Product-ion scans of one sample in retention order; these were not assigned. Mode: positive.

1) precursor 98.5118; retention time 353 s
80.9769;0.39
87.0042;1.00

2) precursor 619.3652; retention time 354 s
130.9611;0.10
175.0994;0.10
229.9128;0.14
275.9702;0.09
351.9720;0.11
457.2328;0.10
515.3071;0.09
516.3213;0.09
553.7987;0.10
568.6744;0.09
573.3554;0.21
582.0286;0.10
582.9869;0.11
619.3720;1.00

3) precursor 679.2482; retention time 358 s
249.0277;0.04
300.8466;0.04
308.8711;0.03
337.1047;0.43
338.1194;0.11
352.9720;0.03
365.1367;1.00
366.1357;0.22
367.2404;0.04
369.9950;0.04
447.1877;0.03
653.4990;0.03
657.6256;0.04
670.0432;0.03

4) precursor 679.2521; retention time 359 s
164.9234;0.03
330.6962;0.05
337.1025;0.56
338.1033;0.14
364.9173;0.04
365.1337;1.00
366.1369;0.30
367.1640;0.04
396.8404;0.06
442.9350;0.03
500.1019;0.04
525.0151;0.04
617.9258;0.04
633.0081;0.03

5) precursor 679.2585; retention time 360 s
119.8908;0.03
236.9188;0.03
267.0471;0.04
322.9948;0.03
337.1045;0.58
338.1062;0.15
364.8122;0.03
365.1361;1.00
366.1443;0.16
403.7247;0.03
484.9075;0.05
664.5934;0.04
676.2712;0.03
676.4511;0.03

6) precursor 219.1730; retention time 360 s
105.0385;0.23
163.1095;0.14
172.9521;0.22
175.1371;0.08
181.0054;0.12
190.9579;0.09
195.0417;0.10
195.9671;0.09
196.0255;0.10
198.0155;0.09
203.1424;0.09
212.9863;0.10
215.0223;0.13
219.1710;1.00

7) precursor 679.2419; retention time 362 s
255.2172;0.03
337.1051;0.52
347.0219;0.04
364.9812;0.03
365.1377;1.00
366.1380;0.15
366.8921;0.03
367.1400;0.04
368.8843;0.03
372.1483;0.03
404.8604;0.03
460.1425;0.03
487.3150;0.03
540.9050;0.04

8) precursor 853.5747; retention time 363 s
142.9449;0.07
194.0056;0.08
195.1050;0.06
273.0002;0.07
274.1387;0.09
299.9183;0.06
317.2101;0.06
327.0796;0.06
399.0312;0.06
456.9595;0.06
749.6277;0.07
807.9921;0.29
850.0557;0.13
853.5814;1.00

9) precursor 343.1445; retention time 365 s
105.0335;0.41
106.0316;0.04
160.9241;0.04
163.0424;0.03
163.0751;1.00
164.0798;0.15
193.1209;0.05
248.9364;0.03
283.0156;0.03
293.1428;0.03
296.0966;0.03
297.9988;0.04
299.9032;0.02
323.0030;0.04

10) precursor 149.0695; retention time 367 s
96.0557;0.24
105.0327;1.00
106.0376;0.17

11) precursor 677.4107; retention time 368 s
160.9930;0.04
293.1310;0.05
337.1054;0.71
338.0956;0.07
338.1207;0.05
365.1360;1.00
366.1399;0.29
477.8690;0.04
492.9740;0.06
498.0832;0.04
542.5229;0.05
566.7997;0.06
631.4076;0.11
677.4103;0.43

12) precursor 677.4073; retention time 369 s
296.8896;0.08
337.0631;0.10
337.1031;0.63
338.1137;0.10
365.1355;1.00
366.1386;0.21
367.1317;0.05
429.0298;0.06
500.7561;0.06
514.2404;0.06
627.2961;0.06
631.4079;0.10
674.5102;0.07
677.4090;0.61

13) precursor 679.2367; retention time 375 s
224.0685;0.06
230.0978;0.04
337.1071;0.62
337.2932;0.04
338.1069;0.11
365.0815;0.04
365.1358;1.00
366.1414;0.16
371.2188;0.04
457.4422;0.05
528.7360;0.04
656.7549;0.04
677.4097;0.17
677.6388;0.05

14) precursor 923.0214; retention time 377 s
246.9246;0.06
247.9286;0.15
250.9107;0.13
256.9659;0.07
319.9310;0.08
321.9273;0.14
453.9522;0.09
545.9594;0.14
565.9623;0.10
675.9780;0.07
677.9800;0.30
789.9935;0.51
790.9946;0.08
923.0120;1.00

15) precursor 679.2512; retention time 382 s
164.9313;0.05
337.0571;0.03
337.1049;0.47
338.1028;0.12
339.1101;0.04
365.1360;1.00
366.0900;0.04
366.1377;0.26
367.1389;0.08
381.8687;0.03
428.8063;0.03
625.4093;0.03
658.9813;0.04
677.4122;0.05

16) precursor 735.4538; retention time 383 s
270.8814;0.10
294.8881;0.12
336.2386;0.08
337.1166;0.12
402.7630;0.09
421.2491;0.08
451.0453;0.08
451.2276;0.09
457.4347;0.11
617.3901;0.08
644.0986;0.08
689.4623;0.15
733.5581;0.11
735.4520;1.00

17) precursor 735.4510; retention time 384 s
87.0435;0.06
89.0653;0.06
300.8553;0.05
375.8357;0.06
384.9243;0.05
422.0351;0.05
517.9237;0.06
631.3801;0.05
663.0435;0.05
678.0114;0.05
689.4534;0.19
690.4413;0.11
732.5549;0.08
735.4505;1.00

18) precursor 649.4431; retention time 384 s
169.0283;0.03
202.8753;0.03
286.8490;0.02
337.0137;0.03
337.1057;1.00
338.1067;0.10
339.1030;0.03
405.1485;0.02
451.0514;0.04
469.0599;0.02
649.4471;0.15

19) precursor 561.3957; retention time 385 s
164.9331;0.08
215.0251;0.13
222.0820;0.10
262.9058;0.07
274.8965;0.07
337.1156;0.14
396.0569;0.10
440.8563;0.07
442.8123;0.07
467.0186;0.12
489.4819;0.09
495.1604;0.09
559.0071;0.07
561.4006;1.00

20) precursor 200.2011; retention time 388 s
83.0792;0.07
84.0838;0.04
97.1012;0.05
126.0890;0.05
128.9505;0.06
137.9711;0.15
182.1812;0.05
200.1985;1.00

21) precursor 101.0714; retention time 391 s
83.0814;0.06
101.0697;1.00

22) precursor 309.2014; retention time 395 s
111.0431;0.06
143.9564;0.10
175.1266;0.06
178.0830;0.08
207.9659;0.08
209.1488;0.08
274.0984;0.09
292.0485;0.09
296.9728;0.07
307.1567;0.08
307.2091;0.06
309.2033;1.00

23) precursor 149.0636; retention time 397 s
89.6972;0.21
91.0485;0.19
105.0345;1.00

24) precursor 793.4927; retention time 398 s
87.0441;0.07
284.8825;0.07
325.1117;0.07
382.8594;0.07
462.0122;0.08
565.6463;0.06
618.0797;0.06
633.0422;0.07
690.4253;0.09
701.4960;0.07
747.4801;0.17
748.4838;0.14
790.6031;0.09
793.5015;1.00

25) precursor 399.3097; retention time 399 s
105.0375;0.06
163.0758;0.16
179.0028;0.08
223.9849;0.07
261.1069;0.05
263.2300;0.08
263.9489;0.07
334.8554;0.07
354.0215;0.10
357.0457;0.10
357.6897;0.07
389.6567;0.06
397.2881;0.10
399.3071;1.00

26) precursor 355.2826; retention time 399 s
103.0704;0.05
163.0717;0.08
164.9470;0.10
187.1095;0.05
230.1371;0.06
242.9195;0.07
304.2071;0.09
307.8541;0.05
313.0457;0.06
320.0889;0.07
332.3123;0.06
351.7082;0.05
353.2290;0.06
355.2827;1.00

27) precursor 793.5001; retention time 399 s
87.0439;0.10
142.9491;0.07
203.1284;0.06
225.1051;0.05
292.9135;0.08
296.8810;0.09
451.0470;0.08
512.4570;0.07
540.4330;0.06
645.7341;0.06
696.9901;0.07
736.6390;0.06
747.5020;0.07
793.4939;1.00

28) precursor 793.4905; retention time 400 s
127.1092;0.04
208.0898;0.05
337.0969;0.06
346.8635;0.05
365.1324;0.05
591.3647;0.04
695.0599;0.05
703.3090;0.04
747.4870;0.13
748.9668;0.04
789.5577;0.08
790.5742;0.06
790.6457;0.04
793.4936;1.00

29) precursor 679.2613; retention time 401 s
295.2247;0.03
337.0651;0.03
337.1054;0.44
338.1098;0.13
342.2542;0.03
365.1375;1.00
366.1393;0.25
367.1272;0.03
457.1879;0.05
496.5409;0.04
616.9258;0.03
628.4918;0.03
677.2263;0.03
677.4055;0.07

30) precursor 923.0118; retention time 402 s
245.9395;0.06
247.9337;0.13
250.9092;0.13
319.9324;0.07
321.9294;0.14
431.9447;0.09
433.9385;0.10
453.9502;0.12
565.9630;0.20
677.9755;0.37
678.9748;0.11
789.9885;0.52
790.9917;0.10
923.0159;1.00

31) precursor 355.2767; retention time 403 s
95.0192;0.15
105.0324;0.16
111.1142;0.15
131.0851;0.14
172.0426;0.13
183.0120;0.12
236.0015;0.15
253.2583;0.19
274.8824;0.24
314.2906;0.20
325.3202;0.12
330.8633;0.13
331.3009;1.00
332.3119;0.19

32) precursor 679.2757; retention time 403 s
262.9083;0.04
337.1053;0.60
338.0913;0.08
363.2228;0.05
365.1347;1.00
366.1411;0.48
368.9769;0.08
427.4271;0.05
469.0016;0.05
497.0887;0.05
586.9433;0.05
661.6379;0.05
677.3882;0.05
677.4254;0.10

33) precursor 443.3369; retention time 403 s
101.0725;0.14
123.0407;0.10
142.9525;0.08
278.8679;0.11
289.1643;0.05
318.9881;0.05
364.3269;0.04
379.8822;0.06
403.8295;0.10
424.3459;0.06
440.8223;0.04
443.3337;1.00

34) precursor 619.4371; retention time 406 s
178.1133;0.05
184.0764;0.06
211.0363;0.03
228.9817;0.05
250.9032;0.04
256.8872;0.03
300.8778;0.07
308.8759;0.04
337.0786;0.06
349.9625;0.04
444.7911;0.04
556.9131;0.04
597.0732;0.04
619.4373;1.00

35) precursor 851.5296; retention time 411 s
118.0930;0.08
132.0734;0.13
142.9528;0.15
217.0772;0.09
292.9132;0.07
337.1045;0.07
427.0340;0.07
675.9626;0.11
729.7856;0.07
805.1077;0.10
805.5355;0.11
807.8764;0.07
808.0039;0.50
851.5380;1.00

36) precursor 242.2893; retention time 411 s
85.1029;0.41
105.0340;0.30
123.0816;0.37
142.9475;1.00
154.9348;0.23
168.9295;0.33
202.1587;0.45
240.0136;0.22

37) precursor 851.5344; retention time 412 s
267.1526;0.06
328.9729;0.06
355.2830;0.07
365.1262;0.06
368.8283;0.06
466.3031;0.07
675.9841;0.07
705.4088;0.07
806.5365;0.09
808.0080;0.26
809.0074;0.06
848.5735;0.08
848.6302;0.11
851.5296;1.00

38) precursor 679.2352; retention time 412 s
226.9465;0.06
233.0670;0.05
277.9083;0.05
284.8943;0.05
294.8933;0.04
337.1041;0.65
338.1051;0.08
365.0960;0.11
365.1383;1.00
366.1360;0.27
367.1486;0.05
404.8470;0.04
677.4470;0.10
677.6450;0.04

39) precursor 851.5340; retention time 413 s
142.9529;0.07
185.0732;0.05
342.8468;0.05
497.2021;0.06
591.9480;0.05
759.5276;0.04
794.4178;0.05
805.5283;0.10
805.5845;0.05
807.9385;0.07
808.0098;0.28
847.5795;0.11
849.5923;0.09
851.5337;1.00

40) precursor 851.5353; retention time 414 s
87.0426;0.11
165.9338;0.07
337.1100;0.17
440.3328;0.08
675.9995;0.07
715.9802;0.06
733.3148;0.08
747.4734;0.07
805.5189;0.09
808.0001;0.35
809.0031;0.12
812.1228;0.08
848.5681;0.08
851.5414;1.00

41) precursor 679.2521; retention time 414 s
183.0796;0.04
212.8232;0.05
303.2174;0.04
337.1020;0.77
338.1041;0.09
339.1228;0.04
365.1356;1.00
366.1410;0.31
487.8045;0.05
586.4003;0.04
605.4667;0.05
647.0072;0.06
677.3998;0.05
677.4544;0.06

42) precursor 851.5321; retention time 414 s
193.0475;0.09
215.0131;0.09
277.2128;0.12
365.1342;0.10
394.4505;0.09
451.9422;0.09
494.1786;0.09
590.5126;0.09
747.4813;0.12
805.5286;0.30
807.9967;0.34
835.0379;0.09
848.6558;0.13
851.5357;1.00

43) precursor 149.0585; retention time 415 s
105.0330;0.27
135.1052;0.03
149.0600;1.00

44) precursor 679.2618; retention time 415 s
225.1325;0.04
313.2641;0.03
337.1028;0.35
338.1118;0.06
339.1112;0.06
365.1321;1.00
366.1333;0.21
367.1450;0.05
397.1709;0.06
399.2378;0.03
408.9937;0.03
480.1003;0.03
677.3960;0.05
677.4470;0.04

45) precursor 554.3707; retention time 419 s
164.9256;0.07
192.8864;0.06
198.9964;0.06
242.2880;0.29
262.9037;0.11
283.2671;0.08
291.2078;0.06
299.3535;0.08
321.1218;0.08
337.1046;0.16
338.1180;0.07
465.9905;0.06
551.8699;0.06
554.3699;1.00

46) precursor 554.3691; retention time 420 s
82.9441;0.10
117.0912;0.11
175.1312;0.14
187.0107;0.09
215.1166;0.09
243.2936;0.09
262.9059;0.08
282.2921;0.12
337.1058;0.21
368.8050;0.08
454.9330;0.09
551.3694;0.08
551.9041;0.09
554.3681;1.00

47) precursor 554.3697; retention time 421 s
117.0934;0.12
117.9972;0.11
175.1287;0.17
242.2979;0.11
337.1041;0.11
338.1160;0.09
365.0733;0.11
389.2413;0.10
429.0521;0.09
475.1620;0.09
486.3596;0.10
517.9249;0.09
552.6139;0.11
554.3738;1.00

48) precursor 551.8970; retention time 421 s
99.0820;0.29
164.9366;0.28
180.9830;0.32
244.1680;0.24
331.2400;0.31
337.1061;1.00
338.1091;0.38
348.9786;0.32
354.8743;0.30
445.3512;0.26
451.0512;0.27
454.0078;0.29
469.0552;0.35
548.8499;0.28

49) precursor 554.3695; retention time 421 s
81.0289;0.09
117.0898;0.07
186.1233;0.13
195.0144;0.07
215.1375;0.10
337.1020;0.31
338.1092;0.15
383.1940;0.07
481.9937;0.07
528.4477;0.08
533.5013;0.07
537.9761;0.07
552.6297;0.08
554.3737;1.00

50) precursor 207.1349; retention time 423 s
83.0618;0.09
124.0857;0.36
125.0556;0.09
148.0789;0.06
149.0726;0.08
153.0905;0.08
165.1128;1.00
166.1043;0.33
168.1422;0.07

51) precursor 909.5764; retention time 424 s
147.1150;0.06
262.9142;0.08
337.0992;0.09
366.1504;0.07
392.8922;0.07
416.7917;0.07
445.2351;0.07
658.7148;0.07
732.8288;0.06
805.5161;0.07
864.5502;0.07
905.5515;0.07
905.6189;0.07
909.5732;1.00

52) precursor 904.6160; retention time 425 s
87.0449;0.35
286.8434;0.16
340.2883;0.17
452.0729;0.21
500.7242;0.17
626.8127;0.17
647.4412;0.17
696.0181;0.19
763.5103;0.17
808.5247;0.20
863.5651;0.31
863.5916;0.35
864.5864;0.19
904.6256;1.00

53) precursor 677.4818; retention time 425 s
133.0865;0.04
142.9518;0.05
245.7207;0.05
266.8913;0.04
286.1924;0.04
337.1033;0.54
338.1092;0.07
365.0844;0.06
365.1350;1.00
366.0688;0.06
366.1043;0.04
366.1394;0.30
577.0388;0.05
677.4764;0.28

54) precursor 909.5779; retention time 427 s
87.0421;0.10
90.9787;0.06
164.9281;0.11
204.1320;0.05
256.1278;0.06
366.8439;0.09
382.8492;0.06
424.8576;0.05
591.1607;0.05
653.5256;0.10
832.0184;0.06
863.5726;0.10
905.5893;0.09
909.5799;1.00

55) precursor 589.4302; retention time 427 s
80.9471;0.06
81.0309;0.07
135.0799;0.06
149.0651;0.09
204.2224;0.09
276.1761;0.10
309.8786;0.07
337.1076;0.30
352.2516;0.06
395.1867;0.07
448.0010;0.06
513.8378;0.06
587.3358;0.09
589.4313;1.00

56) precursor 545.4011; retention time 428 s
157.8987;0.08
198.1038;0.05
270.8947;0.06
272.2853;0.07
288.9042;0.05
337.1058;0.17
365.1362;0.05
426.9189;0.06
451.0528;0.11
455.0281;0.06
461.3354;0.08
525.0967;0.06
529.1493;0.07
545.4077;1.00

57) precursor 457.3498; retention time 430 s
81.0304;0.08
117.0561;0.09
124.9344;0.10
147.1175;0.10
149.0629;0.09
164.9315;0.15
184.1345;0.10
262.9089;0.09
268.3347;0.08
315.1916;0.08
330.0139;0.10
337.0496;0.07
337.1057;0.40
457.3484;1.00

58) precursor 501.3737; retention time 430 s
101.0685;0.07
105.0285;0.05
115.9654;0.06
239.0087;0.06
283.1907;0.08
317.0820;0.06
333.9448;0.06
444.8403;0.07
453.0043;0.06
456.0241;0.06
459.2689;0.05
498.2805;0.11
499.2779;0.10
501.3752;1.00

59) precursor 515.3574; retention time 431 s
142.0238;0.11
173.0782;0.07
216.1730;0.05
251.0438;0.10
255.0572;0.04
262.0556;0.04
307.1015;0.04
317.1334;0.07
337.0978;0.09
419.4481;0.05
442.7756;0.07
473.2623;0.05
512.4213;0.07
515.3554;1.00

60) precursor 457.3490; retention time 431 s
98.9846;0.08
142.9466;0.06
149.0596;0.07
213.0553;0.05
229.0006;0.07
282.8471;0.04
332.3281;0.06
337.1070;0.26
338.1078;0.05
345.0675;0.05
354.2097;0.05
454.3817;0.11
455.2731;0.06
457.3531;1.00

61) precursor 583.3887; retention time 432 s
157.1069;0.09
192.9544;0.07
222.9211;0.07
229.1360;0.08
242.2805;0.08
267.1498;0.06
338.1117;0.08
385.1799;0.09
406.8126;0.07
519.1851;0.08
532.6646;0.06
546.3925;0.06
563.3232;0.08
583.3907;1.00

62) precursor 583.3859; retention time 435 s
205.1064;0.10
233.1715;0.06
240.9224;0.07
280.0804;0.07
310.3149;0.10
332.9992;0.06
364.7127;0.06
365.1375;0.08
389.2639;0.07
463.2721;0.07
563.3692;0.07
573.4333;0.07
581.4136;0.08
583.3934;1.00

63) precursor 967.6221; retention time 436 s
87.0427;0.08
145.0859;0.08
178.9919;0.07
216.1039;0.09
282.9002;0.07
322.8704;0.08
337.0721;0.08
376.1134;0.06
516.8120;0.07
558.8671;0.07
582.6584;0.08
744.9756;0.08
875.6445;0.09
967.6231;1.00

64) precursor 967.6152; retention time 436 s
87.0428;0.05
190.0588;0.05
276.9119;0.05
285.2573;0.04
304.6903;0.05
603.8984;0.05
656.7248;0.05
756.1144;0.04
772.5639;0.05
863.5334;0.04
921.6131;0.09
922.6244;0.12
963.6760;0.09
967.6165;1.00

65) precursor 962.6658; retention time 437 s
87.0435;0.46
142.9469;0.18
296.8846;0.20
352.8882;0.22
355.2480;0.28
393.0513;0.20
417.2791;0.26
485.3169;0.28
835.0168;0.25
866.4845;0.21
918.3401;0.20
921.6061;0.57
922.6144;0.28
962.6549;1.00

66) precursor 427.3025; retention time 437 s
158.0424;0.06
279.8153;0.04
296.9068;0.07
365.1424;0.05
371.1581;0.05
382.7953;0.06
391.3165;0.05
406.6815;0.05
410.2255;0.07
425.2920;0.17
427.3037;1.00

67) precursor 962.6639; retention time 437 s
87.0439;0.78
88.0459;0.26
109.0965;0.25
229.0892;0.31
288.8506;0.40
290.8684;0.24
482.6787;0.26
548.8126;0.27
709.8047;0.24
727.3837;0.24
921.5913;0.71
922.6149;0.31
957.7267;0.23
962.6733;1.00

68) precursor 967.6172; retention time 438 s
87.0411;0.04
300.2735;0.04
312.3130;0.05
319.1867;0.04
663.4538;0.04
765.0757;0.04
784.1279;0.04
864.5714;0.04
921.4702;0.07
921.6198;0.07
963.6660;0.13
964.6874;0.07
965.6163;0.05
967.6189;1.00

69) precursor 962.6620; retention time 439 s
87.0453;1.00
208.9309;0.31
338.1072;0.32
474.2824;0.24
484.2455;0.22
538.6791;0.22
540.3068;0.22
723.1740;0.21
759.5456;0.21
784.7061;0.20
921.6218;0.36
922.6255;0.34
957.9973;0.20
962.6696;0.92

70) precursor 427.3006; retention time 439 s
109.0992;0.08
129.0714;0.05
158.9914;0.06
174.1332;0.05
204.9229;0.04
229.1205;0.05
326.8247;0.06
327.0529;0.04
344.2099;0.05
365.1370;0.05
368.3041;0.05
378.8749;0.05
387.3567;0.05
427.3000;1.00

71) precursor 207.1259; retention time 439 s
83.0629;0.12
118.0662;0.07
140.0692;0.05
148.0847;0.38
149.0781;0.05
165.0956;0.06
165.1161;0.47
166.0983;0.36
193.0145;0.07
197.0106;0.05
207.1246;1.00

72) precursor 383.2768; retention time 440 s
143.9616;0.05
155.0014;0.05
163.0465;0.04
164.9330;0.09
173.1334;0.05
212.2015;0.06
250.9046;0.03
274.8744;0.04
284.8836;0.05
323.0988;0.06
327.1530;0.04
342.0346;0.04
353.9274;0.04
383.2770;1.00

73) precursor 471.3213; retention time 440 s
103.0744;0.81
117.0917;0.87
164.9263;0.97
227.1064;0.84
273.0926;0.75
327.0161;0.66
337.1049;0.72
368.3565;0.91
407.1718;0.78
424.8099;0.78
468.3075;0.63
468.3681;0.97
468.4520;0.72
469.5521;1.00

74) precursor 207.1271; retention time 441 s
83.0622;0.25
105.0213;0.15
124.0664;0.11
124.0881;0.45
125.0697;0.10
148.0869;0.50
149.0871;0.21
150.0670;0.32
165.1122;1.00
166.0974;0.52
166.1232;0.13
166.1485;0.12
167.0993;0.25

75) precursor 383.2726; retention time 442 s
97.0991;0.06
142.9463;0.08
149.0639;0.07
164.9290;0.38
169.0984;0.08
187.0930;0.07
246.8669;0.06
282.2423;0.07
284.8831;0.06
318.8675;0.06
381.0797;0.08
381.1282;0.15
383.2738;1.00

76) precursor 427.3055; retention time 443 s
149.0561;0.04
230.9896;0.12
235.0076;0.12
237.0669;0.09
326.0471;0.06
357.1452;0.04
362.7884;0.04
400.0593;0.04
407.3544;0.06
411.2740;0.09
425.1836;0.05
427.3031;1.00

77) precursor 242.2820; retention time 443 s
85.0999;0.12
190.9586;0.03
224.1389;0.03
237.0222;0.03
242.2831;1.00

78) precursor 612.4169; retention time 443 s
87.0429;0.06
116.0707;0.07
117.0887;0.09
186.1240;0.06
302.2031;0.07
310.3150;0.06
371.0983;0.07
411.3509;0.08
454.3330;0.06
524.8572;0.07
561.6571;0.07
577.7986;0.08
581.0130;0.08
612.4193;1.00

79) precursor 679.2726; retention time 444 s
153.0935;0.03
323.8638;0.03
326.8342;0.03
337.1047;0.68
338.1068;0.09
365.0764;0.05
365.1353;1.00
366.1395;0.11
367.1427;0.03
393.0843;0.05
463.2350;0.03
632.4036;0.04
677.4008;0.04
677.4542;0.04

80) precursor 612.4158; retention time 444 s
117.0926;0.10
175.1312;0.08
186.1262;0.17
215.1456;0.12
233.1670;0.07
252.8812;0.06
261.0948;0.06
273.1899;0.11
313.3341;0.07
332.2306;0.08
487.3369;0.07
602.4260;0.07
609.9292;0.17
612.4151;1.00

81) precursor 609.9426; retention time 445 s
117.0844;0.49
175.1433;0.59
186.1264;0.88
213.9026;0.51
233.1752;0.51
244.1652;1.00
264.1373;0.78
313.1992;0.65
332.1032;0.92
340.7331;0.57
513.9578;0.90
585.7794;0.78
592.1102;0.71
609.9506;0.86

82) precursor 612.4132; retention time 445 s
99.0817;0.03
117.0900;0.04
157.1209;0.03
175.1289;0.07
186.1268;0.03
302.1704;0.03
307.2309;0.03
365.1429;0.03
431.2619;0.03
557.8618;0.03
601.4251;0.03
609.9592;0.04
610.4395;0.06
612.4122;1.00

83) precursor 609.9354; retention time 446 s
81.0314;0.59
115.0753;0.27
117.0895;0.77
175.1251;0.37
186.1230;0.25
215.1013;0.30
282.2761;0.24
338.1039;0.26
370.1477;0.26
431.4766;0.30
530.9773;0.30
543.8722;0.26
608.4193;0.25
609.9385;1.00

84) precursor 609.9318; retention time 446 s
117.0996;0.45
175.1080;0.50
186.1230;0.82
233.1749;1.00
244.1658;0.82
273.1868;0.53
296.2968;0.52
332.8017;0.68
337.1049;0.67
365.1414;0.67
431.3868;0.50
450.2137;0.52
598.9415;0.48
601.9141;0.47

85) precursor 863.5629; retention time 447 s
99.0796;0.07
149.0609;0.09
175.1121;0.12
226.9544;0.08
332.2800;0.07
384.8129;0.09
428.9261;0.07
536.5195;0.07
805.7567;0.09
817.5539;0.08
859.5980;0.13
860.6083;0.10
860.7057;0.08
863.5726;1.00

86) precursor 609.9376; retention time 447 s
81.0308;0.60
115.0750;0.60
117.0848;0.86
215.1463;0.60
273.1866;0.86
282.2802;0.79
288.8578;0.62
302.2010;0.90
329.1828;0.88
337.0808;0.67
464.4602;0.76
502.2458;1.00
513.2762;0.69
602.9256;0.86

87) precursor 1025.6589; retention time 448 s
87.0437;0.07
124.9196;0.05
204.0443;0.05
337.1020;0.09
365.1277;0.06
502.0674;0.08
776.5152;0.07
979.2391;0.05
979.6226;0.07
981.6486;0.05
984.6741;0.05
1021.7086;0.12
1022.6868;0.06
1025.6544;1.00

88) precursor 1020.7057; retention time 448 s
87.0438;0.51
242.1049;0.27
253.1351;0.22
523.4566;0.26
526.7701;0.29
622.5986;0.28
669.7962;0.21
751.0356;0.29
795.4512;0.24
979.6453;0.49
980.6370;0.22
980.6901;0.38
999.1223;0.24
1020.6948;1.00

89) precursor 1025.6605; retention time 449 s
87.0491;0.10
117.0246;0.07
123.0002;0.05
337.1060;0.06
484.2785;0.05
743.9375;0.05
777.5016;0.07
830.9001;0.05
979.6495;0.22
980.6581;0.05
1021.6951;0.08
1022.6931;0.10
1023.6865;0.07
1025.6589;1.00

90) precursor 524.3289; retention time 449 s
87.0427;0.45
97.0630;0.09
156.0443;0.08
157.1180;0.08
203.1298;0.12
258.1104;0.08
258.1619;0.09
305.0312;0.09
409.3224;0.11
502.8293;0.11
522.3115;0.12
522.5340;0.11
522.6021;0.45
524.3267;1.00

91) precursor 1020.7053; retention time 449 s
87.0412;0.86
117.0876;0.26
158.9848;0.17
385.2236;0.24
407.3637;0.22
521.8425;0.19
627.5425;0.17
667.7802;0.17
921.3173;0.19
922.6053;0.24
980.6626;0.18
980.8879;0.17
985.7281;0.21
1020.7062;1.00

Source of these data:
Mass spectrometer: maXis
Study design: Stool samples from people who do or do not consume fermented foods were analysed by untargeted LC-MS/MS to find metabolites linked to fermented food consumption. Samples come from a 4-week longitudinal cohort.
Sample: run type: blank
Data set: Danone fermentation study
